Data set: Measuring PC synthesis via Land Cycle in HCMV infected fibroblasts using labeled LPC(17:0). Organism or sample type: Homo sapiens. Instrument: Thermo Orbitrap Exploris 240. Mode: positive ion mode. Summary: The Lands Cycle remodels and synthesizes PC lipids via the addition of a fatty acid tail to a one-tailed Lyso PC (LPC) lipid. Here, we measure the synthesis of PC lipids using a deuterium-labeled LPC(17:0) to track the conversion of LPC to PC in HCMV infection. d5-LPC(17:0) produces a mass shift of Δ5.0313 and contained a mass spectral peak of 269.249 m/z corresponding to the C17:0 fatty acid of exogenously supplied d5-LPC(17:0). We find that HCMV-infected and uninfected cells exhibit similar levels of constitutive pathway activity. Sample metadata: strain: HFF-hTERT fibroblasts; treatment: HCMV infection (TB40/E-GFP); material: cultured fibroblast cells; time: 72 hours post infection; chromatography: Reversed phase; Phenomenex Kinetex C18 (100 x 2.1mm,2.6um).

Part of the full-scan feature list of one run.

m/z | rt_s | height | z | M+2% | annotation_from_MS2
541.538 | 456 | 1.9e6 | - | - |
738.543 | 456 | 1.8e6 | - | - | C42H77NO7P+
1555.153 | 456 | 1.4e6 | - | - |
776.561 | 456 | 2.2e6 | 1 | - | C45H79NO7P+
540.535 | 457 | 3.0e6 | - | - |
1536.098 | 457 | 1.3e6 | 1 | 57 |
768.554 | 457 | 3.9e7 | 1 | - |
1554.147 | 457 | 1.9e6 | - | - |
1512.097 | 457 | 1.5e6 | 1 | 48 |
790.535 | 458 | 3.4e6 | 1 | - |
810.601 | 459 | 2.7e7 | 1 | - | C46H85NO8P+
765.643 | 461 | 1.4e7 | 1 | 7 |
860.617 | 461 | 1.1e6 | 1 | - |
719.578 | 462 | 2.8e6 | - | - |
756.554 | 462 | 1.5e6 | 1 | - | C42H79NO8P+
794.569 | 462 | 4.9e6 | 1 | - |
1194.818 | 462 | 2.1e6 | - | - | C73H108O12 [M+NH4]+
1108.772 | 463 | 2.1e6 | 1 | 25 |
1130.752 | 463 | 1.4e6 | 1 | 20 |
726.543 | 463 | 1.5e7 | 1 | - |
748.526 | 463 | 1.9e6 | 1 | - |
824.616 | 463 | 1.6e6 | 1 | - | C47H86NO8P [M+H]+
809.652 | 463 | 1.3e6 | 1 | - |
774.601 | 464 | 3.5e7 | 1 | 12 |
537.535 | 464 | 1.0e7 | 1 | 6 | C34H69N2O2+
836.616 | 464 | 7.8e6 | 1 | - |
638.656 | 464 | 2.1e6 | 1 | - |
720.590 | 465 | 6.5e6 | 1 | - | PC O-32:0, C40H82NO7P [M+H]+
610.184 | 465 | 2.5e6 | 1 | 43 |
702.543 | 465 | 3.1e7 | 1 | 10 | C39H76NO7P [M+H]+
724.525 | 465 | 4.1e6 | 1 | - | C39H76NO7P [M+Na]+
1134.787 | 466 | 7.7e6 | 1 | 27 |
1156.769 | 466 | 3.9e6 | 1 | 26 |
759.637 | 466 | 3.7e6 | 1 | 14 | C43H88N2O6P+
1195.820 | 467 | 1.8e6 | - | - |
744.590 | 468 | 1.2e7 | 1 | - |
613.515 | 470 | 1.0e6 | - | - |
586.504 | 470 | 4.6e7 | 1 | 7 | C34H64O6 [M+NH4]+
670.598 | 470 | 2.0e7 | 1 | 12 | C40H80NO6+
656.582 | 470 | 5.3e6 | 1 | - |
591.459 | 470 | 4.3e6 | 1 | 8 |
746.605 | 471 | 3.1e7 | - | - |
728.559 | 471 | 1.3e7 | 1 | 14 |
800.616 | 471 | 1.2e7 | 1 | 13 | C45H86NO8P [M+H]+
776.559 | 471 | 6.5e6 | 1 | - | C45H79NO7P+
426.366 | 471 | 5.2e6 | - | - |
1248.950 | 471 | 1.6e6 | 1 | 34 |
782.650 | 471 | 1.5e6 | - | - |
1215.991 | 471 | 1.3e6 | 1 | 39 |
798.541 | 471 | 1.2e6 | 1 | - |
740.559 | 472 | 1.3e6 | 1 | - |
774.541 | 473 | 2.0e6 | 1 | - |
425.363 | 474 | 1.8e7 | - | - | C26H49O4+
747.609 | 474 | 1.5e7 | 1 | 6 |
762.601 | 474 | 1.5e7 | 1 | 13 |
752.559 | 474 | 1.4e7 | 1 | - |
785.653 | 474 | 1.1e7 | 1 | - | C45H90N2O6P+
770.605 | 474 | 4.9e6 | - | - |
1211.036 | 474 | 1.7e6 | - | - |
1499.124 | 474 | 1.3e6 | 1 | - |
804.634 | 474 | 1.1e6 | - | - |
770.570 | 475 | 2.4e7 | 1 | - |
1361.865 | 475 | 2.1e6 | 1 | 28 |
792.550 | 475 | 2.0e6 | 1 | - |
566.551 | 475 | 1.3e6 | 1 | - |
862.632 | 475 | 1.1e6 | 1 | 23 |
746.570 | 476 | 7.2e7 | 1 | 11 | C41H81NO8P+
812.616 | 476 | 3.0e7 | 1 | - | PC 38:3, C46H86NO8P [M+H]+
768.552 | 476 | 6.1e6 | 1 | - | C41H80NNaO8P+
796.621 | 476 | 5.4e6 | 1 | - |
1492.130 | 476 | 4.0e6 | 1 | 46 |
454.397 | 476 | 3.0e6 | - | - |
1516.127 | 476 | 2.8e6 | 1 | 40 |
1339.883 | 476 | 2.6e6 | 1 | 27 |
771.609 | 476 | 2.4e6 | - | - |
548.540 | 476 | 2.1e6 | 1 | - | C36H70NO2+
1534.178 | 476 | 2.1e6 | 1 | 49 |
660.592 | 476 | 1.8e6 | - | - | C42H78NO4+
605.550 | 476 | 1.7e6 | 1 | - |
1239.067 | 476 | 1.6e6 | 1 | 26 |
1498.120 | 476 | 1.3e6 | - | - |
1212.040 | 476 | 1.3e6 | - | - |
1558.174 | 476 | 1.2e6 | 1 | 39 |
1514.112 | 476 | 1.1e6 | 1 | - |
772.621 | 476 | 1.1e7 | 1 | 14 | PC O-36:2, C44H86NO7P [M+H]+
838.632 | 476 | 6.8e6 | 1 | 18 |
946.719 | 476 | 1.2e6 | 1 | - |
1220.345 | 476 | 1.1e6 | - | - |
811.669 | 477 | 2.2e7 | 1 | 14 | SM 42:3;O2, C47H91N2O6P [M+H]+
1221.346 | 477 | 1.6e6 | 1 | 80 |
788.616 | 478 | 3.0e8 | 1 | 14 | C44H87NO8P+
796.585 | 478 | 3.4e6 | 1 | - |
778.574 | 478 | 4.0e6 | 1 | - |
972.734 | 479 | 3.2e6 | 1 | 21 | Hex2Cer 42:2;O2, C54H101NO13 [M+H]+
994.716 | 479 | 1.5e6 | 1 | 27 |
810.598 | 479 | 1.0e7 | 1 | - | C44H86NNaO8P+
716.559 | 479 | 1.2e6 | 1 | - |
826.631 | 480 | 1.3e6 | - | - | C47H89NO8P+
787.662 | 480 | 1.3e6 | - | - |
794.567 | 481 | 1.1e6 | 1 | - | C43H82NNaO8P+
772.585 | 482 | 4.7e6 | 1 | - |
784.586 | 482 | 2.6e6 | 1 | - |
816.639 | 483 | 4.3e6 | - | - |
799.669 | 485 | 5.7e6 | 1 | 16 | C46H92N2O6P+
776.557 | 485 | 1.6e6 | 1 | - |
584.525 | 485 | 1.5e6 | 1 | - | DG 32:1, C35H66O5 [M+NH4]+
814.632 | 486 | 2.9e7 | 1 | - |
755.578 | 486 | 3.1e6 | - | - |
684.203 | 487 | 2.3e6 | 1 | 42 |
1136.803 | 489 | 5.8e6 | 1 | 26 |
1158.784 | 489 | 3.3e6 | 1 | 30 |
663.454 | 491 | 7.5e7 | 1 | 12 |
764.574 | 491 | 3.3e7 | 1 | 14 |
680.480 | 491 | 2.0e7 | 1 | 12 |
750.559 | 491 | 1.5e7 | 1 | 19 |
754.575 | 491 | 7.4e6 | - | - |
1276.982 | 491 | 4.0e6 | 1 | 33 |
722.528 | 491 | 3.4e6 | 1 | - |
1342.927 | 491 | 3.1e6 | 1 | 34 |
1305.014 | 491 | 2.8e6 | 1 | 47 |
685.436 | 491 | 2.6e6 | 1 | 11 |
780.591 | 491 | 2.2e6 | 1 | - | C45H82NO7P [M+H]+
736.543 | 491 | 1.7e6 | 1 | - |
636.592 | 491 | 1.4e6 | - | - | C40H78NO4+
707.491 | 491 | 1.3e6 | - | - |
1162.818 | 491 | 1.2e6 | 1 | 33 |
708.513 | 492 | 2.7e6 | 1 | 15 |
803.635 | 492 | 1.7e6 | - | - |
820.666 | 492 | 1.4e6 | - | - |
610.541 | 492 | 1.2e6 | 1 | - |
730.575 | 492 | 9.1e6 | 1 | 13 | C41H81NO7P+
666.687 | 493 | 3.5e6 | 1 | 12 |
565.567 | 494 | 1.8e7 | 1 | 8 | C36H73N2O2+
784.666 | 494 | 4.3e6 | 1 | 11 |
802.632 | 494 | 3.1e6 | - | - | PC 37:1, C45H88NO8P [M+H]+
806.649 | 494 | 2.9e6 | 1 | - |
652.672 | 494 | 1.5e6 | 1 | - |
809.649 | 495 | 1.4e6 | 1 | - |
787.669 | 495 | 1.7e7 | 1 | 13 |
798.601 | 495 | 3.7e6 | 1 | - | C45H85NO8P+
748.622 | 496 | 1.7e6 | 1 | 20 |
810.682 | 497 | 1.0e7 | 1 | 15 | HexCer 42:2;O2, C48H91NO8 [M+H]+
832.664 | 497 | 5.4e6 | 1 | 16 |
813.684 | 498 | 8.2e7 | 1 | 15 |
840.648 | 498 | 3.7e6 | 1 | - |
835.666 | 498 | 7.3e6 | 1 | 14 | C47H93N2NaO6P+
798.637 | 498 | 1.3e6 | 1 | - | PC O-38:3, C46H88NO7P [M+H]+
828.646 | 498 | 1.1e6 | - | - |
756.590 | 500 | 1.6e6 | 1 | 17 | C43H82NO7P [M+H]+
614.535 | 500 | 5.5e7 | 1 | 9 | C36H68O6 [M+NH4]+
619.491 | 500 | 5.8e6 | 1 | - |
774.637 | 500 | 2.3e6 | - | - | C44H89NO7P+
1244.022 | 500 | 2.0e6 | 1 | 34 |
844.666 | 500 | 1.1e6 | - | - |
974.750 | 501 | 2.9e6 | 1 | 19 | Hex2Cer 42:1;O2, C54H103NO13 [M+H]+
996.732 | 502 | 1.4e6 | 1 | 21 |
698.629 | 503 | 2.5e7 | 1 | 11 |
453.394 | 503 | 1.0e7 | - | - | C28H53O4+
662.608 | 503 | 8.4e6 | 1 | 12 | C42H80NO4+
684.614 | 503 | 7.5e6 | 1 | 11 |
808.667 | 503 | 1.6e6 | - | - |
774.601 | 503 | 1.4e6 | 1 | 15 |
866.663 | 503 | 1.4e6 | 1 | - |
694.719 | 503 | 1.1e6 | - | - |
763.729 | 503 | 2.1e6 | 1 | 17 |
839.701 | 506 | 1.5e6 | 1 | 19 |
798.682 | 507 | 1.2e6 | 1 | - |
586.540 | 508 | 1.6e6 | 1 | 11 |
816.648 | 508 | 3.7e6 | 1 | 16 |
551.503 | 508 | 1.8e6 | 1 | 8 | C35H67O4+
591.496 | 508 | 1.2e6 | 1 | - |
816.702 | 510 | 2.1e6 | - | - |
758.222 | 512 | 2.6e6 | 1 | 55 |
801.686 | 512 | 2.5e6 | 1 | 17 |
846.682 | 512 | 1.2e6 | 1 | - |
827.700 | 512 | 1.5e6 | 1 | 14 |
782.606 | 512 | 1.4e6 | 1 | - | C45H85NO7P+
612.556 | 514 | 3.2e6 | 1 | - | DG 34:1, C37H70O5 [M+NH4]+
842.663 | 515 | 3.1e6 | 1 | - | PC 40:2, C48H92NO8P [M+H]+
617.512 | 515 | 1.5e6 | 1 | - |
577.519 | 515 | 1.3e6 | 1 | - | C37H69O4+
696.650 | 515 | 1.1e6 | 1 | - |
648.526 | 515 | 3.1e6 | - | - |
790.655 | 515 | 1.8e6 | - | - |
628.603 | 515 | 1.7e6 | 1 | 12 |
822.682 | 515 | 1.2e6 | 1 | - | HexCer 43:3;O2, C49H91NO8 [M+H]+
646.613 | 516 | 2.5e6 | 1 | 12 | C42H79NO3 [M+H]+
601.487 | 518 | 1.1e6 | - | - |
812.698 | 520 | 1.4e7 | 1 | 13 | HexCer 42:1;O2, C48H93NO8 [M+H]+
834.680 | 520 | 7.8e6 | 1 | 15 |
638.572 | 520 | 2.1e6 | 1 | - | C39H76NO5+
794.686 | 520 | 1.9e6 | 1 | 12 | C48H93NO8 [M+H-H2O]+
913.818 | 520 | 1.1e6 | 1 | 19 |
593.598 | 521 | 5.3e6 | 1 | 9 | C38H77N2O2+
838.714 | 523 | 1.4e6 | 1 | 19 |
815.700 | 524 | 2.9e7 | 1 | 16 | SM 42:1;O2, C47H95N2O6P [M+H]+
837.681 | 524 | 3.4e6 | 1 | - |
868.679 | 524 | 1.1e6 | - | - | PC 42:3, C50H94NO8P [M+H]+
728.667 | 527 | 3.4e6 | 1 | - |
669.579 | 527 | 1.0e6 | - | - |
